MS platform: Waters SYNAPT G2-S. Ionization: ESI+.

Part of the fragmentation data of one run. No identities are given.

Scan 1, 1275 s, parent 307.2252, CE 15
81.0693; I=299
105.0700; I=410
108.0835; I=283
124.0771; I=332
212.1488; I=466
222.1492; I=577
224.1113; I=299
249.1464; I=369
249.1610; I=622
250.1281; I=577
251.1374; I=524
266.0429; I=364
269.7229; I=299
278.1806; I=316
278.1886; I=999
279.1764; I=570
280.1712; I=288
280.2109; I=466

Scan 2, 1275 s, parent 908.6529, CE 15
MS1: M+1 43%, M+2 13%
87.0457; I=76
133.0860; I=77
220.1276; I=59
262.0056; I=93
334.9719; I=57
489.0121; I=70
554.5048; I=57
597.9006; I=110
601.2849; I=88
682.5258; I=59
702.6916; I=60
706.1691; I=76
750.5265; I=57
772.4305; I=61
818.3192; I=91
891.5098; I=56
892.6393; I=71
908.6475; I=999

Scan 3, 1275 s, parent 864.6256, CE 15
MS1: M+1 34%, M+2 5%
298.9637; I=94
335.2023; I=94
491.5382; I=100
535.1483; I=113
535.9998; I=138
537.0070; I=170
632.0878; I=92
700.5566; I=142
715.6454; I=185
775.7085; I=129
815.7912; I=111
816.3918; I=135
838.6168; I=109
848.5962; I=167
848.6193; I=116
851.5656; I=140
864.6172; I=999
864.6351; I=900

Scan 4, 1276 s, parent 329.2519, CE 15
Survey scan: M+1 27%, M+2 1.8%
55.0185; I=376
60.0830; I=524
62.9914; I=350
78.9866; I=742
92.0576; I=290
99.0260; I=416
143.1177; I=370
146.0841; I=653
147.1040; I=653
167.1328; I=534
180.1031; I=792
196.1148; I=455
203.1245; I=317
204.0875; I=999
217.1190; I=356
272.1405; I=923
276.1991; I=336
301.6750; I=792

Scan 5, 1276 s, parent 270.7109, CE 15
60.0827; I=360
78.9859; I=654
84.0469; I=465
143.1223; I=962
145.0795; I=477
146.0946; I=419
148.8744; I=551
155.0923; I=426
160.1070; I=367
180.1000; I=382
195.1116; I=345
201.0773; I=338
201.1284; I=808
204.1374; I=367
206.1173; I=690
206.1514; I=477
208.1338; I=522
261.1588; I=999

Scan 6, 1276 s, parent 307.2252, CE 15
111.0933; I=351
112.0780; I=999
119.0838; I=368
124.0771; I=833
133.0189; I=370
152.0908; I=808
178.0862; I=413
178.1231; I=450
180.1011; I=666
211.1472; I=438
226.1463; I=376
234.1719; I=475
249.1641; I=493
250.1602; I=389
261.1624; I=321
277.6922; I=636
279.2608; I=389
299.3549; I=364

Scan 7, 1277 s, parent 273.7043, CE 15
62.8889; I=426
69.0600; I=508
126.0907; I=459
132.0924; I=696
133.1024; I=450
157.0642; I=996
157.0712; I=650
166.0855; I=491
178.1217; I=500
180.1031; I=622
199.2377; I=450
224.1234; I=442
227.1793; I=639
244.1644; I=999
252.1191; I=410
256.8128; I=647
263.8471; I=410
273.7039; I=442

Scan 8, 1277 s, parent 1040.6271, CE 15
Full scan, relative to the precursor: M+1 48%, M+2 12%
105.0718; I=155
133.0878; I=44
225.1276; I=43
251.1427; I=49
329.1879; I=167
333.6541; I=48
371.2003; I=47
477.2777; I=103
515.7415; I=58
571.5044; I=76
751.2599; I=52
784.4899; I=45
821.0300; I=53
854.3185; I=58
896.1951; I=40
935.8339; I=40
1025.6090; I=61
1040.6279; I=999

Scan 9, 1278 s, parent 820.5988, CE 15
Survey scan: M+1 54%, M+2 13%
89.0609; I=478
105.0706; I=241
225.1293; I=159
251.1454; I=238
357.2050; I=108
379.2639; I=149
447.3780; I=99
464.2691; I=129
646.0190; I=121
699.4095; I=228
700.4132; I=164
718.7982; I=114
750.6530; I=99
803.5615; I=325
804.5704; I=166
805.4693; I=108
820.5876; I=760
820.6039; I=999

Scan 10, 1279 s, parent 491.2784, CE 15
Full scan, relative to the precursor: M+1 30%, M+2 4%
125.1091; I=72
163.1147; I=48
168.0656; I=33
248.1660; I=42
266.1753; I=32
276.1612; I=67
294.1713; I=105
296.1803; I=38
312.1763; I=36
354.1540; I=39
415.1967; I=74
416.1892; I=35
432.2050; I=999
433.1969; I=80
433.2092; I=283
434.2078; I=161
466.0191; I=43
491.2771; I=273

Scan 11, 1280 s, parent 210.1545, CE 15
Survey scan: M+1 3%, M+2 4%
57.9910; I=380
118.9542; I=211
119.0852; I=366
119.8729; I=295
131.0288; I=464
144.8187; I=999
207.2317; I=211

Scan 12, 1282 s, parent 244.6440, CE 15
59.0732; I=319
119.0876; I=236
121.0693; I=368
129.0724; I=179
152.1044; I=194
156.1084; I=999
168.0995; I=99
168.1061; I=241
176.1074; I=305
207.0308; I=624
207.1482; I=395
209.0147; I=104
218.1593; I=104
225.0452; I=215
230.0991; I=187

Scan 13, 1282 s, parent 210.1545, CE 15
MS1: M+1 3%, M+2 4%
96.0813; I=749
135.0860; I=999
143.0833; I=780
162.0771; I=812
179.1185; I=468
193.0138; I=812
194.0178; I=656
195.1515; I=716

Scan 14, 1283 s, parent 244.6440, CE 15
132.9237; I=329
160.9550; I=390
162.9719; I=280
167.0806; I=621
190.9965; I=231
207.0331; I=999
208.0339; I=378
210.1487; I=302
214.1248; I=268
225.0410; I=381
225.0514; I=341

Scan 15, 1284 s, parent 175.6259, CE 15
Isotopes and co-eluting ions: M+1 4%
80.9958; I=896
109.3700; I=999
109.3937; I=620
115.6083; I=655
136.0397; I=827
156.1397; I=689

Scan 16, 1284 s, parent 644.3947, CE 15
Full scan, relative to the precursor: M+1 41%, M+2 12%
89.0597; I=305
105.0686; I=191
105.0716; I=581
121.0659; I=311
165.0936; I=274
209.1143; I=153
225.1277; I=173
251.1404; I=170
315.1797; I=610
316.1913; I=333
419.2443; I=999
420.2482; I=131
504.7410; I=176
523.3049; I=912
524.3075; I=154
590.8740; I=158
627.4711; I=415
644.3901; I=220

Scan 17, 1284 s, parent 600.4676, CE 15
105.0712; I=973
117.0896; I=796
119.0877; I=345
133.0848; I=628
154.0579; I=398
165.0879; I=716
180.1045; I=389
206.1189; I=362
247.1461; I=416
262.1956; I=416
271.1525; I=866
272.1592; I=345
375.2171; I=999
403.1826; I=601
527.4926; I=486
583.4479; I=521
600.4636; I=347
600.4745; I=363

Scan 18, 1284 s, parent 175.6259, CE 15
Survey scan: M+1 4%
60.3072; I=999
123.7816; I=531
133.0312; I=388
140.7824; I=367

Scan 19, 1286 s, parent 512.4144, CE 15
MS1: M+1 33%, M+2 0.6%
89.0593; I=101
151.1212; I=101
178.1603; I=116
204.1379; I=135
249.1594; I=102
289.1938; I=135
317.1936; I=153
412.1872; I=138
427.2188; I=94
427.2269; I=263
453.2049; I=206
454.2355; I=746
455.2206; I=999
455.2754; I=97
456.2064; I=155
456.2229; I=263
478.2981; I=144
482.7439; I=95

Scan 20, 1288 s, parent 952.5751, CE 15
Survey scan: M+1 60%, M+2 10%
89.0598; I=63
105.0705; I=72
133.1012; I=62
251.1424; I=94
295.1680; I=77
296.1300; I=102
440.4925; I=62
541.0923; I=64
630.5333; I=67
677.9037; I=75
828.2189; I=61
831.4901; I=121
901.4313; I=148
925.1525; I=69
933.1996; I=90
935.5590; I=125
937.5457; I=60
952.5795; I=999

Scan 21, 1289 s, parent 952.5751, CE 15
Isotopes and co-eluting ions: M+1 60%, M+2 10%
105.0694; I=66
133.0864; I=131
179.1174; I=81
251.1448; I=461
253.1613; I=123
329.1911; I=386
383.3115; I=91
384.1163; I=76
477.2728; I=103
489.0892; I=97
674.9851; I=71
782.8970; I=74
832.5038; I=75
892.3581; I=87
893.3270; I=68
896.3248; I=87
936.5528; I=119
952.5794; I=999

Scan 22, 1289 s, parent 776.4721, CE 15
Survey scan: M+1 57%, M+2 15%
89.0623; I=199
105.0721; I=589
119.0880; I=124
133.0866; I=327
225.1368; I=125
251.1407; I=355
329.1886; I=327
373.2184; I=226
442.1986; I=181
447.2552; I=130
551.3200; I=611
655.3737; I=218
655.3905; I=521
656.3806; I=444
759.4449; I=615
760.4508; I=289
761.4595; I=145
776.4682; I=999

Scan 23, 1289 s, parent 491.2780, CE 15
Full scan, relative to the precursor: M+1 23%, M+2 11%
93.0720; I=39
121.1018; I=47
145.1046; I=63
147.0831; I=45
190.1229; I=41
266.1752; I=72
267.1810; I=54
276.1608; I=94
277.1646; I=48
294.1716; I=318
295.1696; I=98
386.1976; I=41
415.1945; I=45
432.2047; I=999
433.2061; I=171
434.2021; I=100
435.2128; I=58
491.2762; I=374

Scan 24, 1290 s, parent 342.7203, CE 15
95.0513; I=479
107.0797; I=469
137.0688; I=999
157.0529; I=764
166.0878; I=510
180.1738; I=449
192.1381; I=459
201.1228; I=500
229.0855; I=856
230.1165; I=714
234.1112; I=754
247.1396; I=560
261.1598; I=591
282.2776; I=659
284.1539; I=601
285.1477; I=479
307.2066; I=673
313.1983; I=775

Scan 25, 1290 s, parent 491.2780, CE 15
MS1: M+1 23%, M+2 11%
91.0563; I=35
125.1097; I=39
163.1132; I=68
191.1065; I=68
236.1254; I=45
276.1594; I=55
294.1668; I=35
294.1728; I=106
321.1872; I=33
359.7795; I=35
386.2002; I=46
414.1932; I=36
414.2053; I=102
432.2057; I=999
433.2092; I=266
434.1983; I=51
462.2109; I=34
491.2773; I=320

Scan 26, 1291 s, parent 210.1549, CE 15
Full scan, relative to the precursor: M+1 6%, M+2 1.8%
55.0430; I=348
63.0021; I=545
97.1145; I=344
100.9050; I=333
103.9681; I=409
124.0768; I=999
125.0713; I=360
125.0860; I=696
131.0695; I=605
141.9524; I=288
156.0743; I=620
159.1026; I=545
177.9543; I=439
183.1383; I=530
187.8474; I=984
194.1086; I=999
195.1142; I=515
203.0329; I=590

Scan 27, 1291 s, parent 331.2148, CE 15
95.0522; I=407
117.0726; I=309
125.1067; I=999
131.0859; I=498
146.0817; I=430
164.1111; I=619
186.1061; I=531
205.0874; I=538
221.1416; I=309
229.1498; I=370
240.2714; I=323
300.6756; I=504
301.6776; I=394
302.1927; I=814
304.6833; I=424
305.6835; I=370
312.1829; I=430
320.1895; I=316

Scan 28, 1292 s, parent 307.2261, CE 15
78.9876; I=402
122.0245; I=240
148.1117; I=344
178.1193; I=322
190.1260; I=335
191.1277; I=380
200.1408; I=240
226.1670; I=267
244.1629; I=308
249.1577; I=999
252.1260; I=421
269.9810; I=417
277.1937; I=317
277.6920; I=475
278.1914; I=281
279.1702; I=403
281.0129; I=253
294.1724; I=240

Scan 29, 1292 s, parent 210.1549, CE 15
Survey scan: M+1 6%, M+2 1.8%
122.0935; I=475
134.9944; I=251
151.0839; I=224
166.0871; I=999

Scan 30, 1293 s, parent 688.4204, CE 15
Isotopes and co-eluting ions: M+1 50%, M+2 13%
105.0686; I=207
105.0716; I=605
121.0681; I=224
126.0878; I=216
133.0885; I=332
231.2196; I=216
343.7882; I=220
361.2166; I=404
374.2130; I=172
438.1948; I=216
463.2640; I=235
567.3298; I=228
568.3372; I=172
596.1763; I=296
630.4449; I=184
665.3381; I=999
675.4547; I=224
688.4235; I=322

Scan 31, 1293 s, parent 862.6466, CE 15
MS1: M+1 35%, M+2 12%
105.0708; I=356
133.0850; I=153
279.9352; I=79
327.1808; I=120
462.7060; I=84
533.3416; I=88
562.3819; I=93
572.8109; I=110
606.6595; I=86
632.9283; I=202
647.7756; I=81
670.2065; I=81
674.3154; I=83
791.5187; I=83
832.4321; I=118
845.6119; I=112
850.4500; I=97
862.6475; I=999

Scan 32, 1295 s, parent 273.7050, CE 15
91.0513; I=243
92.0581; I=300
131.0660; I=214
143.1164; I=193
150.0905; I=329
155.0983; I=571
160.0771; I=296
163.0209; I=177
165.1095; I=288
178.1209; I=185
189.0897; I=247
192.0692; I=251
194.0873; I=210
201.1309; I=999
215.1056; I=419
221.1665; I=230
244.1692; I=177
252.1219; I=448

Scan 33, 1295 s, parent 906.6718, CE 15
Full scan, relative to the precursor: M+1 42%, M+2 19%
89.0632; I=113
133.0835; I=92
199.1224; I=78
221.1438; I=158
225.1235; I=78
251.1448; I=113
329.1922; I=99
599.9327; I=87
647.4315; I=146
699.5261; I=85
745.5237; I=111
831.7321; I=149
847.3369; I=137
848.3383; I=99
851.3275; I=90
870.6611; I=99
891.5184; I=165
906.6797; I=999

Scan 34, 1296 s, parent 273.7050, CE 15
61.9733; I=999
78.9856; I=724
126.0907; I=854
131.0761; I=622
145.9202; I=724
150.0936; I=825
167.1313; I=637
178.0865; I=709
186.0582; I=680
191.0817; I=782
192.1109; I=767
223.1080; I=739
229.1719; I=637
244.1647; I=921
246.1167; I=984
251.1400; I=956
252.1256; I=945
267.1853; I=840

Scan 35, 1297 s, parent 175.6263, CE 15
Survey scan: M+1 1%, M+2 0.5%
91.0564; I=297
146.0972; I=462
150.0573; I=387
152.0721; I=325
152.1098; I=425
161.0269; I=999
166.0849; I=400
167.1000; I=350

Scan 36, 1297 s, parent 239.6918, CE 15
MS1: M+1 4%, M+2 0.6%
92.0515; I=338
112.0756; I=398
122.0363; I=360
136.0753; I=488
137.0708; I=623
137.0818; I=293
143.1170; I=766
152.0384; I=330
168.1050; I=579
168.9261; I=999
173.1002; I=458
179.0886; I=421
191.0815; I=673
206.1171; I=376
210.1499; I=971
210.1576; I=574
218.1001; I=616
234.1202; I=473

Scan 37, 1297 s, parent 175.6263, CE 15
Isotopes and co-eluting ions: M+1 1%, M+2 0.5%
111.0829; I=999
164.0760; I=517

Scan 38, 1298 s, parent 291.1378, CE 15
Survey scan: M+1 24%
84.0834; I=141
93.0612; I=137
95.0600; I=155
108.9971; I=178
125.1059; I=999
126.1148; I=233
136.0965; I=326
152.0619; I=189
168.1039; I=337
171.1134; I=222
172.1142; I=148
178.9653; I=148
189.0586; I=170
202.1240; I=159
230.1556; I=148
261.1703; I=326
277.1658; I=155
277.2255; I=252

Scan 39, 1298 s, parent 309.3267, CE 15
78.9832; I=59
88.9626; I=49
103.9576; I=46
107.8510; I=56
166.0907; I=52
180.9826; I=57
224.8729; I=61
243.9886; I=58
251.1373; I=91
252.1642; I=52
252.7227; I=51
254.2484; I=129
267.1684; I=98
268.2975; I=53
274.1687; I=74
297.7633; I=76
301.0854; I=75
309.3266; I=999

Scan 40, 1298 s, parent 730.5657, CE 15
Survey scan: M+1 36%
105.0729; I=512
123.1042; I=436
131.0677; I=336
197.9714; I=918
199.9722; I=512
305.9747; I=619
315.7811; I=764
340.6812; I=474
362.9700; I=329
407.7220; I=329
486.2835; I=696
600.4867; I=413
629.1950; I=520
631.2121; I=627
660.1376; I=466
663.5731; I=482
715.5541; I=497
730.5695; I=999

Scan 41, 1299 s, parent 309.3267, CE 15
85.0783; I=50
121.0669; I=113
126.0879; I=68
132.0819; I=40
140.0690; I=44
162.1294; I=40
178.1271; I=53
180.1306; I=37
207.0319; I=86
207.0687; I=47
220.1308; I=39
249.1537; I=35
251.1343; I=35
254.2465; I=213
261.2158; I=44
269.0844; I=37
287.1459; I=37
309.3278; I=999

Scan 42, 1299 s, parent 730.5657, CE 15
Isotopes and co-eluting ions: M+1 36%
85.1016; I=415
89.0614; I=305
110.0616; I=153
111.0799; I=156
175.1322; I=156
225.1260; I=183
289.2350; I=156
329.7044; I=492
402.0595; I=221
422.1125; I=221
533.3658; I=244
552.6332; I=175
579.1656; I=168
619.6161; I=267
647.3058; I=248
656.4011; I=183
714.5450; I=240
730.5729; I=999

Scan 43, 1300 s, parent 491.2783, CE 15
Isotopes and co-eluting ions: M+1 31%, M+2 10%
125.1100; I=64
168.0696; I=38
248.1674; I=47
266.9995; I=56
276.1580; I=90
294.1699; I=193
296.7147; I=47
356.4417; I=43
386.1926; I=82
414.1852; I=45
414.1935; I=100
414.2130; I=38
431.1967; I=36
432.2030; I=999
433.2069; I=472
434.1992; I=57
434.2085; I=53
491.2784; I=308

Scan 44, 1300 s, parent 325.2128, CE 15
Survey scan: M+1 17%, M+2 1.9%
125.1030; I=118
129.0377; I=101
133.0643; I=99
140.0714; I=96
150.0927; I=126
181.1331; I=133
205.9402; I=129
222.1460; I=114
238.1458; I=120
244.1613; I=131
256.1539; I=150
266.1394; I=999
267.1411; I=436
268.1532; I=285
268.2639; I=990
304.1420; I=171
310.3043; I=129
325.2134; I=770

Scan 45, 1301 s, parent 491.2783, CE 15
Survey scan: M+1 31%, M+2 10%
149.0984; I=51
153.1141; I=50
163.1121; I=60
240.2342; I=43
248.1658; I=42
266.1755; I=54
267.0005; I=107
276.1614; I=96
294.1705; I=142
386.2024; I=46
414.1915; I=86
416.2027; I=34
432.2065; I=999
433.2006; I=96
433.2103; I=74
434.2026; I=67
435.2191; I=37
491.2776; I=242

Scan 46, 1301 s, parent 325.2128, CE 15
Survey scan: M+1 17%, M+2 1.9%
105.0703; I=114
107.0872; I=98
121.1039; I=156
129.0390; I=125
137.0267; I=105
144.0794; I=126
149.0988; I=117
154.0856; I=161
180.1020; I=102
201.2530; I=168
211.2058; I=114
220.1339; I=109
266.1399; I=999
268.2601; I=148
268.2672; I=103
270.1616; I=123
283.2816; I=151
310.3094; I=158

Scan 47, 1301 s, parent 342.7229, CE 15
66.9949; I=720
67.9915; I=648
76.0344; I=720
105.0725; I=729
170.1097; I=522
180.0991; I=639
186.9253; I=972
211.0114; I=567
234.1284; I=558
243.0824; I=540
244.1681; I=513
262.8351; I=729
283.2827; I=912
304.0239; I=963
308.1948; I=549
308.2152; I=522
313.1832; I=999
316.6716; I=621

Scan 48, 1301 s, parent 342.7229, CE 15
105.0731; I=999
118.0650; I=455
119.0596; I=446
121.1005; I=580
168.1034; I=500
177.0815; I=535
201.1407; I=749
206.1041; I=437
210.0901; I=392
227.1416; I=466
255.2502; I=419
282.2787; I=446
287.1512; I=544
315.1953; I=464
322.6877; I=500
327.2273; I=508
327.8563; I=651
334.2477; I=437

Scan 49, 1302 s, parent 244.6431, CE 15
92.9291; I=133
110.0600; I=133
119.0759; I=741
121.0532; I=523
127.0745; I=187
132.0807; I=320
159.0993; I=999
163.1475; I=281
178.0859; I=148
187.0424; I=233
191.0025; I=302
191.9980; I=281
197.8653; I=156
201.0877; I=187
205.0973; I=289
207.0258; I=320
207.0353; I=928
229.1399; I=507

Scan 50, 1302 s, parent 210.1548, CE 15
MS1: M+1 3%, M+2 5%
53.0467; I=611
68.9315; I=458
89.9190; I=402
90.9098; I=444
101.9128; I=666
109.1003; I=611
117.1395; I=708
117.8507; I=402
136.0759; I=597
140.1227; I=541
144.0019; I=666
155.9014; I=430
164.1064; I=375
175.7840; I=486
180.0998; I=527
181.0090; I=999
194.9599; I=402
197.8666; I=721

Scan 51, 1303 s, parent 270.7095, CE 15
112.0698; I=296
131.0821; I=799
145.0820; I=302
151.0781; I=289
152.1090; I=317
154.1008; I=400
159.0998; I=578
166.0917; I=689
174.0916; I=434
177.0830; I=682
196.1365; I=296
203.1499; I=400
207.1179; I=420
216.1499; I=310
234.1158; I=606
241.1753; I=999
244.1661; I=572
252.1259; I=551

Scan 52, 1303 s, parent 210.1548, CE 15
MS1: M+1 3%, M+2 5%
94.0700; I=540
96.0792; I=432
122.0077; I=621
137.0792; I=701
149.0768; I=513
152.0723; I=675
155.0850; I=999
166.0792; I=702
177.0708; I=621
191.1147; I=810
194.0984; I=567

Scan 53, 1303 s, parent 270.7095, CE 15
69.0341; I=577
121.0900; I=999
122.0950; I=500
133.1012; I=336
146.0954; I=456
148.0747; I=491
149.0844; I=327
171.0517; I=336
178.0908; I=336
180.1045; I=525
190.0888; I=568
198.1425; I=439
233.1283; I=491
241.1697; I=766
247.1718; I=310
252.1240; I=835
257.2051; I=594
262.0161; I=344

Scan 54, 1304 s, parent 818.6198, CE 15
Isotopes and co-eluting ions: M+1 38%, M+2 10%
133.0869; I=165
173.8205; I=66
189.1557; I=82
243.2342; I=72
278.1044; I=61
463.8033; I=84
498.3698; I=78
543.8272; I=68
577.2240; I=70
583.0680; I=121
604.7584; I=119
611.3525; I=140
623.4282; I=70
673.4666; I=75
697.7755; I=62
738.7385; I=76
801.5991; I=142
818.6193; I=999

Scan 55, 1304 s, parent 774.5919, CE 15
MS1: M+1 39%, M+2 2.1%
163.0749; I=54
227.1712; I=55
241.2107; I=78
311.1888; I=74
405.4623; I=61
429.9690; I=58
455.5080; I=133
480.3589; I=55
493.3151; I=65
551.9584; I=67
558.7745; I=60
565.4253; I=103
579.8995; I=61
638.1246; I=79
653.2333; I=61
656.3864; I=64
685.8138; I=83
774.5953; I=999

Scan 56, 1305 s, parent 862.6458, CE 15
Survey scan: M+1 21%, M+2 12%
89.0600; I=229
209.9003; I=163
341.3669; I=163
373.4255; I=184
416.9423; I=211
419.6755; I=211
516.5362; I=177
653.3209; I=174
676.1860; I=177
679.6193; I=186
682.9206; I=231
744.1766; I=165
755.9626; I=204
757.8304; I=181
787.5147; I=220
790.0681; I=188
818.6168; I=181
862.6406; I=999

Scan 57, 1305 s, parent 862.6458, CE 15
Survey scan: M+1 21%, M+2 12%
145.9282; I=293
177.1304; I=200
247.9142; I=255
268.2968; I=296
373.2167; I=241
431.8334; I=349
477.0464; I=202
513.2388; I=251
592.6306; I=387
598.8409; I=258
667.1472; I=244
702.3240; I=227
710.2507; I=307
745.5188; I=227
789.0811; I=251
802.2857; I=206
815.3998; I=227
862.6387; I=999

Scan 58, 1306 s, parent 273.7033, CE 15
85.0303; I=402
107.0475; I=277
124.0754; I=456
127.9372; I=375
133.0981; I=749
134.1801; I=413
142.0947; I=282
150.0954; I=527
150.9057; I=483
155.0929; I=293
178.0885; I=521
202.1221; I=500
206.1201; I=337
207.1280; I=299
215.9306; I=358
240.2485; I=288
244.1728; I=999
270.1454; I=304

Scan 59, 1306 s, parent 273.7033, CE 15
91.0563; I=446
137.0736; I=786
138.0725; I=601
139.1185; I=495
150.0546; I=989
151.1330; I=427
152.0699; I=757
153.0736; I=582
159.0788; I=446
161.0972; I=766
174.1037; I=572
178.0863; I=999
193.1333; I=689
194.0824; I=417
206.0812; I=514
244.1662; I=621
249.1566; I=815
252.1216; I=621

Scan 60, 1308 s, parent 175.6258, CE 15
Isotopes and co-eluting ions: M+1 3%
136.0365; I=250
136.0735; I=999
136.1110; I=579
